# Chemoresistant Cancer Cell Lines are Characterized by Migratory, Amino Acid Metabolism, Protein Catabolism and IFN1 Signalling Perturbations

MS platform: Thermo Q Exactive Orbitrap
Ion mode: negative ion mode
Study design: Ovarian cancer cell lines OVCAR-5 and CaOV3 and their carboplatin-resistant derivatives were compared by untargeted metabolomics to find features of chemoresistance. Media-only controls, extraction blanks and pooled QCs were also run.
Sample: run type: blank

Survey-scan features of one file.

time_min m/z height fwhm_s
18.02 205.858 1.4e5 18
18.02 426.806 1.2e5 11
18.02 141.949 1.2e5 31
18.03 342.825 4.8e5 21
18.05 260.880 6.1e5 22
18.05 404.825 2.7e5 23
18.06 442.781 2.4e5 9
18.06 580.693 1.4e5 6
18.08 480.737 2.5e5 13
18.10 117.075 1.6e5 36
18.10 344.823 1.3e5 10
18.10 542.735 1.1e5 9
18.11 244.931 3.8e5 36
18.11 504.782 1.4e5 16
18.11 312.700 1.1e5 5
18.13 366.868 1.1e5 15
18.14 184.929 2.0e5 38
18.14 205.816 1.9e5 31
18.14 96.977 1.3e5 60
18.14 262.877 1.2e5 11
18.16 407.656 1.4e5 5
18.17 205.812 2.7e5 38
18.17 161.958 1.8e5 27
18.17 98.949 1.5e5 6
18.17 642.694 1.3e5 5
18.19 156.952 3.9e5 48
18.19 758.625 1.1e5 7
18.22 134.854 1.7e5 12
18.22 372.221 1.6e5 41
18.22 154.908 1.4e5 11
18.25 307.867 1.8e5 15
18.25 116.946 1.4e5 5
18.26 146.054 1.4e5 19
18.26 205.801 1.3e5 9
18.28 115.040 1.4e5 62
18.28 394.660 1.1e5 4
18.29 226.164 4.0e5 104
18.29 293.176 2.5e5 105
18.29 289.901 1.8e5 15
18.31 224.802 1.4e5 70
18.32 124.905 1.3e5 21
18.34 282.887 8.5e5 57
18.34 116.950 3.0e5 14
18.34 498.711 2.9e5 28
18.34 117.075 1.6e5 13
18.35 221.890 2.5e5 13
18.37 460.753 2.2e5 34
18.37 95.982 1.7e5 8
18.37 117.019 1.6e5 26
18.37 116.894 1.5e5 7
18.37 214.894 1.5e5 24
18.38 140.939 1.9e5 38
18.38 370.804 1.3e5 19
18.38 150.947 1.1e5 5
18.40 620.711 5.0e5 31
18.40 720.667 3.1e5 36
18.40 154.922 2.0e5 46
18.40 141.979 1.6e5 44
18.40 163.950 1.2e5 9
18.41 414.765 6.6e5 44
18.41 164.071 2.1e5 50
18.41 260.881 1.6e5 9
18.41 130.092 1.4e5 14
18.41 235.170 1.1e5 10
18.43 378.769 3.9e5 35
18.43 116.968 3.5e5 37
18.43 144.954 3.0e5 39
18.43 582.755 2.7e5 41
18.43 160.931 2.6e5 9
18.43 134.970 2.4e5 34
18.43 696.623 2.3e5 26
18.43 525.707 2.1e5 6
18.43 287.798 1.8e5 5
18.43 682.713 1.8e5 6
18.43 278.828 1.1e5 11
18.45 432.737 9.5e5 36
18.45 204.838 4.4e5 133
18.45 116.951 3.6e5 14
18.45 524.707 2.5e5 29
18.45 599.733 2.4e5 32
18.45 539.731 2.3e5 18
18.45 316.793 2.1e5 23
18.45 238.898 2.1e5 54
18.45 182.910 2.0e5 34
18.45 221.789 1.9e5 38
18.45 287.903 1.4e5 6
18.45 144.991 1.4e5 8
18.46 119.001 8.2e5 50
18.46 256.870 7.7e5 40
18.46 354.827 3.6e5 24
18.46 774.597 3.3e5 36
18.46 160.960 3.2e5 34
18.46 160.972 2.8e5 26
18.46 116.966 2.4e5 24
18.46 455.751 2.3e5 22
18.46 462.816 2.0e5 21
18.46 105.939 1.6e5 44
18.46 334.795 1.6e5 4
18.46 92.067 1.4e5 63
18.48 399.821 5.1e5 33
18.48 278.851 4.5e5 34
18.48 558.710 3.6e5 19
18.48 159.965 2.7e5 36
18.48 174.924 1.7e5 32
18.48 260.882 1.7e5 14
18.48 372.221 1.7e5 5
18.48 560.707 1.5e5 8
18.49 172.925 9.1e5 46
18.49 496.710 6.5e5 42
18.49 650.597 2.9e5 27
18.49 776.595 2.7e5 32
18.49 478.726 2.1e5 27
18.49 361.865 1.9e5 23
18.49 478.763 1.8e5 41
18.49 217.919 1.8e5 45
18.49 634.624 1.7e5 15
18.49 155.919 1.3e5 15
18.51 440.770 6.8e5 31
18.51 712.596 6.2e5 24
18.51 460.817 5.7e5 33
18.51 140.979 5.7e5 64
18.51 422.797 5.2e5 42
18.51 677.495 5.1e5 146
18.51 299.864 5.1e5 41
18.51 360.797 4.5e5 52
18.51 614.639 3.9e5 28
18.51 606.685 3.5e5 19
18.51 505.729 3.4e5 11
18.51 656.663 2.7e5 23
18.51 602.727 2.3e5 23
18.51 498.738 2.0e5 6
18.51 758.623 2.0e5 12
18.51 221.811 1.6e5 33
18.51 140.973 1.6e5 10
18.52 242.895 9.1e5 43
18.52 392.783 6.9e5 26
18.52 522.754 3.7e5 43
18.52 506.728 3.1e5 18
18.52 439.775 2.9e5 14
18.52 622.710 2.9e5 27
18.52 374.797 1.9e5 27
18.52 936.552 1.6e5 10
18.52 298.879 1.6e5 5
18.54 520.755 7.6e5 47
18.54 540.727 3.6e5 30
18.54 838.596 3.5e5 28
18.54 96.989 2.6e5 36
18.54 624.663 1.9e5 9
18.54 198.915 1.7e5 5
18.54 128.071 1.3e5 9
18.55 514.681 8.1e5 35
18.55 612.640 6.6e5 26
18.55 836.597 4.4e5 26
18.55 587.707 3.9e5 9
18.55 516.683 3.1e5 16
18.55 605.685 2.8e5 33
18.55 456.750 2.8e5 20
18.55 394.781 2.6e5 30
18.55 814.552 2.3e5 19
18.55 513.687 1.5e5 8
18.57 240.856 7.4e5 37
18.57 798.643 6.8e5 28
18.57 640.683 3.5e5 27
18.57 586.708 3.0e5 25
18.57 160.927 2.7e5 14
18.57 160.967 2.5e5 15
18.57 475.731 2.2e5 26
18.57 296.823 2.2e5 38
18.57 699.688 2.0e5 19
18.57 199.134 1.9e5 21
18.57 177.923 1.5e5 5
18.58 738.640 7.2e5 27
18.58 576.683 6.5e5 28
18.58 700.685 5.9e5 25
18.58 714.595 3.8e5 27
18.58 402.814 3.4e5 23
18.58 575.686 2.9e5 20
18.58 502.771 2.6e5 39
18.58 176.817 2.2e5 19
18.58 706.640 1.9e5 8
18.58 401.819 1.8e5 32
18.58 180.813 1.6e5 38
18.60 800.640 4.6e5 30
18.60 898.597 2.8e5 28
18.60 568.651 2.5e5 36
18.60 722.666 2.2e5 19
18.60 205.867 2.2e5 8
18.60 115.975 2.1e5 40
18.60 567.731 1.9e5 17
18.60 377.775 1.8e5 7
18.60 850.507 1.7e5 5
18.60 194.908 1.6e5 10
18.61 179.929 3.8e5 42
18.61 482.799 3.1e5 46
18.61 160.938 2.9e5 11
18.61 256.236 2.6e5 174
18.61 100.964 2.6e5 45
18.61 678.636 2.5e5 24
18.61 195.942 2.2e5 37
18.61 320.823 1.6e5 12
18.61 112.985 1.4e5 7
18.61 479.763 1.2e5 9
18.63 486.751 4.9e5 25
18.63 517.751 3.1e5 26
18.63 116.974 2.9e5 16
18.63 737.642 2.5e5 26
18.63 203.854 2.3e5 88
18.63 203.868 1.9e5 37
18.63 507.728 1.7e5 9
18.63 124.905 1.6e5 19
18.63 310.838 1.1e5 8
18.64 160.963 4.0e5 54
18.64 487.750 3.8e5 25
18.64 556.706 3.1e5 35
18.64 436.804 1.7e5 21
18.64 802.637 1.5e5 8
18.64 155.919 1.5e5 22
18.64 183.965 1.5e5 23
18.66 218.913 8.3e5 46
18.66 162.953 7.2e5 57
18.66 416.764 3.3e5 10
18.66 812.553 2.6e5 25
18.66 578.681 2.4e5 13
18.66 740.639 2.3e5 29
18.66 116.952 2.0e5 12
18.66 667.687 1.9e5 7
18.67 97.984 7.6e5 54
18.67 362.860 7.1e5 38
18.67 458.755 6.0e5 45
18.67 272.828 3.7e5 17
18.67 236.885 2.9e5 33
18.67 596.667 2.8e5 31
18.67 874.555 2.6e5 29
18.67 95.989 2.0e5 33
18.67 702.683 1.6e5 22
18.69 98.949 6.6e5 37
18.69 739.496 5.6e5 204
18.69 302.858 2.7e5 26
18.69 900.595 2.2e5 15
18.69 188.980 1.9e5 33
18.69 113.024 1.1e5 21
18.70 134.916 6.5e5 22
18.70 96.960 5.3e5 26
18.70 118.964 4.4e5 38
18.70 705.644 1.3e5 7
18.72 637.687 3.6e5 25
18.72 434.735 2.0e5 33
18.72 372.783 1.4e5 11
18.73 210.881 4.9e5 36
18.73 116.951 3.4e5 25
18.73 178.815 3.1e5 50
18.73 555.707 2.8e5 28
18.73 467.773 2.5e5 10
18.73 316.793 2.0e5 18
18.73 498.738 1.8e5 6
18.76 658.667 3.8e5 36
18.76 205.812 3.1e5 13
18.76 525.707 2.9e5 7
18.76 470.632 2.0e5 6
18.76 298.879 1.6e5 5
18.76 89.021 1.4e5 59
18.76 278.828 1.2e5 5
18.78 190.882 4.1e5 20
18.78 567.730 2.0e5 9
18.78 96.977 1.4e5 8
18.79 160.931 2.3e5 16
18.79 137.954 1.7e5 6
18.79 134.854 1.5e5 7
18.81 234.873 1.5e5 15
18.82 116.968 2.9e5 27
18.82 678.499 2.6e5 63
18.84 131.090 3.6e5 204
18.84 116.976 2.8e5 6
18.84 164.071 1.9e5 48
18.84 194.936 1.8e5 32
18.84 123.898 1.5e5 31
18.85 342.825 8.7e5 4
18.85 382.843 7.9e5 48
18.85 322.841 7.4e5 9
18.85 172.917 6.5e5 133
18.85 384.841 2.5e5 54
18.85 128.035 2.4e5 47
18.85 194.907 1.9e5 22
18.85 160.925 1.9e5 15
18.85 307.866 1.8e5 22
18.85 205.816 1.7e5 10
18.85 140.939 1.5e5 34
18.87 117.963 6.1e5 57
18.87 737.642 2.1e5 9
18.87 305.728 2.0e5 56
18.87 758.625 1.7e5 6
18.92 467.774 1.9e5 7
18.93 470.632 1.9e5 9
18.93 289.901 1.1e5 10
18.93 196.883 1.1e5 5
18.95 180.813 1.5e5 37
18.95 178.934 1.3e5 10
18.96 199.170 2.3e5 140
18.96 476.625 2.2e5 38
18.96 287.797 1.6e5 48
18.96 183.965 1.4e5 9
18.98 116.944 1.6e5 17
18.99 116.894 1.2e5 6
19.01 116.951 2.7e5 25
19.01 219.175 2.4e5 60
19.02 517.751 1.3e5 15
19.05 90.028 2.8e5 8
19.05 498.712 1.1e5 13
19.07 205.812 2.6e5 50
19.07 124.905 1.4e5 30
19.07 100.040 1.3e5 9
19.07 134.848 1.2e5 7
19.07 478.762 1.2e5 13
19.07 160.927 1.2e5 10
19.07 696.623 1.2e5 11
19.08 96.935 6.2e5 45
19.08 160.849 1.6e5 27
19.08 154.908 1.4e5 6
19.08 96.977 1.3e5 27
19.08 216.891 1.2e5 32
19.08 556.704 1.1e5 7
19.11 203.814 2.1e5 8
19.11 229.790 2.0e5 88
19.11 289.901 1.3e5 16
19.11 160.967 1.2e5 9
19.11 116.946 1.2e5 4
19.14 399.665 2.3e5 16
19.16 318.724 2.5e5 83
19.16 203.868 1.8e5 16
19.16 184.929 1.2e5 18
19.18 88.040 2.0e5 20
19.18 116.967 1.9e5 6
19.18 134.854 1.5e5 29
19.18 132.878 1.4e5 29
19.18 160.931 1.2e5 20
19.18 247.783 1.1e5 29
19.19 452.331 5.8e5 175
19.22 116.969 2.0e5 16
19.22 266.010 1.2e5 20
19.25 171.139 1.1e5 15
19.27 307.867 2.0e5 51
19.27 203.819 1.5e5 43
19.28 301.732 1.5e5 51
19.28 394.661 1.4e5 7
19.28 113.024 1.3e5 22
19.28 398.791 1.3e5 17
19.28 470.631 1.2e5 19
19.30 205.806 1.3e5 12
19.31 205.867 2.1e5 9
19.31 384.700 1.2e5 24
19.31 183.965 1.2e5 22
19.31 205.800 1.1e5 11
19.31 798.644 1.1e5 7
19.31 177.092 1.1e5 36
19.34 117.019 2.1e5 14
19.34 116.970 1.4e5 22
19.36 205.858 1.2e5 11
19.39 224.802 1.5e5 27
19.46 321.696 2.2e5 49
19.46 203.814 2.1e5 60
19.46 278.711 1.1e5 55
19.48 114.056 2.5e5 75
19.49 497.742 1.3e5 11
19.53 184.968 1.2e5 16
19.53 100.040 1.1e5 15
19.54 323.694 2.2e5 19
19.56 371.218 6.9e5 224
19.56 205.868 1.5e5 4
19.56 205.806 1.1e5 6
19.57 160.963 1.3e5 6
19.60 158.851 1.4e5 9
19.63 185.105 1.1e5 34
19.65 134.876 1.4e5 8
19.65 305.869 1.3e5 50
19.65 309.864 1.1e5 41
19.68 134.854 1.3e5 15
19.68 276.713 1.2e5 47
19.68 160.935 1.2e5 12
19.68 325.691 1.2e5 38
19.69 305.763 1.5e5 14
19.72 453.334 1.1e5 28
19.79 267.747 1.2e5 44
19.80 205.799 1.2e5 12
19.83 118.964 1.2e5 12
19.88 205.816 1.5e5 21
19.88 205.806 1.1e5 17
19.89 254.861 2.4e5 42
19.92 504.781 1.1e5 23
19.95 558.708 1.3e5 16
20.01 88.040 1.8e5 212
20.05 174.913 1.7e5 57
20.06 480.736 1.4e5 34
20.06 304.869 1.2e5 22
20.08 398.792 1.1e5 50
20.12 238.756 7.4e5 108
20.12 404.825 1.5e5 22
20.14 342.825 2.4e5 32
20.14 515.330 1.4e5 39
20.20 442.778 1.1e5 23
20.21 96.935 7.7e5 66
